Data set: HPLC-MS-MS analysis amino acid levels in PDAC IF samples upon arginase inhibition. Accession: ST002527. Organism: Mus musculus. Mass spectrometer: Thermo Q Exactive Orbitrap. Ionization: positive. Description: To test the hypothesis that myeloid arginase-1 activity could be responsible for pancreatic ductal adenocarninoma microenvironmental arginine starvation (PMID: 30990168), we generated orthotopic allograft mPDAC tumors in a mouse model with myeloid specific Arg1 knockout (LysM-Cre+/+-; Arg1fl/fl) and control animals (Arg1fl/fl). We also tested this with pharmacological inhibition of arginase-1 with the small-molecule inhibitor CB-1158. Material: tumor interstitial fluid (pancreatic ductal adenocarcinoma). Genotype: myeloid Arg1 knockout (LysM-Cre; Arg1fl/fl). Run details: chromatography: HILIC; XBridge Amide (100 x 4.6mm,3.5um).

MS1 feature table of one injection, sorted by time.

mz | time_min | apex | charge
283.9665 | 10.45 | 1.2e5 | -
184.0624 | 10.45 | 1.2e5 | -
80.9537 | 10.45 | 1.0e5 | -
391.0372 | 10.45 | 7.7e4 | -
243.9485 | 10.45 | 7.3e4 | -
261.1306 | 10.45 | 6.9e4 | -
347.9953 | 10.45 | 6.4e4 | -
327.0083 | 10.45 | 6.3e4 | -
242.9040 | 10.45 | 5.5e4 | -
246.0088 | 10.45 | 5.2e4 | -
147.0776 | 10.45 | 5.2e4 | -
220.9140 | 10.45 | 5.1e4 | -
287.9922 | 10.45 | 4.1e4 | -
232.0614 | 10.45 | 3.0e4 | -
152.0704 | 10.45 | 2.9e4 | -
122.0711 | 10.45 | 2.9e4 | -
113.0838 | 10.47 | 1.8e5 | -
286.8677 | 10.47 | 3.8e4 | -
207.0521 | 10.47 | 2.9e4 | -
109.0759 | 10.50 | 7.3e4 | -
206.0631 | 10.52 | 6.7e4 | -
136.0868 | 10.52 | 4.1e4 | -
94.0525 | 10.52 | 3.2e4 | -
136.9142 | 10.52 | 3.0e4 | -
112.0827 | 10.55 | 1.1e5 | -
130.1055 | 10.55 | 4.7e4 | -
241.0308 | 10.57 | 7.2e4 | -
238.8623 | 10.57 | 3.8e4 | -
184.0567 | 10.57 | 3.6e4 | -
278.0630 | 10.57 | 3.5e4 | -
170.0574 | 10.57 | 3.3e4 | -
261.0366 | 10.57 | 3.3e4 | -
243.0261 | 10.57 | 3.1e4 | -
132.1210 | 10.57 | 2.7e4 | -
244.0108 | 10.59 | 5.5e5 | -
158.9218 | 10.59 | 3.9e5 | -
160.1330 | 10.59 | 2.1e5 | -
369.0554 | 10.59 | 9.8e4 | -
249.0450 | 10.59 | 6.7e4 | -
284.0031 | 10.59 | 6.7e4 | -
321.9221 | 10.59 | 4.9e4 | -
258.1098 | 10.59 | 4.9e4 | -
239.9199 | 10.59 | 4.9e4 | -
200.8937 | 10.59 | 4.7e4 | -
266.0106 | 10.59 | 4.4e4 | -
179.9943 | 10.59 | 3.9e4 | -
299.9404 | 10.59 | 3.9e4 | -
278.8804 | 10.59 | 3.6e4 | -
156.1380 | 10.59 | 3.1e4 | -
96.9217 | 10.62 | 4.9e5 | -
179.9822 | 10.62 | 3.6e5 | -
98.9186 | 10.62 | 1.6e5 | -
264.0136 | 10.62 | 1.5e5 | -
196.8775 | 10.62 | 9.6e4 | -
283.0449 | 10.62 | 8.7e4 | -
114.8925 | 10.62 | 8.6e4 | -
305.0267 | 10.62 | 8.0e4 | -
206.0651 | 10.62 | 7.1e4 | -
198.0884 | 10.62 | 6.5e4 | -
142.0321 | 10.62 | 4.9e4 | -
142.0214 | 10.62 | 4.5e4 | -
181.9804 | 10.62 | 3.8e4 | -
259.9224 | 10.62 | 3.4e4 | -
187.1550 | 10.62 | 3.3e4 | -
184.0899 | 10.62 | 3.2e4 | -
411.1021 | 10.62 | 2.9e4 | -
304.0315 | 10.64 | 2.5e5 | -
347.0735 | 10.64 | 1.9e5 | -
484.2755 | 10.64 | 6.5e4 | -
301.9690 | 10.64 | 5.7e4 | -
385.0295 | 10.64 | 4.3e4 | -
240.9247 | 10.64 | 2.8e4 | -
217.1043 | 10.67 | 9.8e4 | -
217.9379 | 10.67 | 6.9e4 | -
75.0633 | 10.67 | 3.4e4 | -
123.9406 | 10.67 | 3.1e4 | -
106.0498 | 10.67 | 2.9e4 | -
184.0866 | 10.69 | 5.0e4 | -
165.0878 | 10.74 | 2.2e5 | -
156.0766 | 10.74 | 2.1e5 | -
278.9550 | 10.74 | 1.3e5 | -
389.1204 | 10.74 | 1.1e5 | -
185.0705 | 10.74 | 1.1e5 | -
242.6415 | 10.74 | 9.9e4 | -
124.9997 | 10.74 | 7.1e4 | -
130.0497 | 10.74 | 6.8e4 | -
146.1175 | 10.74 | 4.7e4 | -
142.0217 | 10.74 | 4.7e4 | -
259.9606 | 10.74 | 3.9e4 | -
281.9846 | 10.74 | 3.9e4 | -
363.0477 | 10.74 | 3.8e4 | -
98.9836 | 10.74 | 3.2e4 | -
134.0446 | 10.74 | 3.2e4 | -
363.9689 | 10.74 | 3.1e4 | -
334.0818 | 10.74 | 3.0e4 | -
305.1564 | 10.74 | 3.0e4 | -
415.2103 | 10.74 | 2.8e4 | -
367.1384 | 10.77 | 2.2e5 | -
325.0918 | 10.77 | 1.9e5 | -
242.1260 | 10.77 | 1.1e5 | -
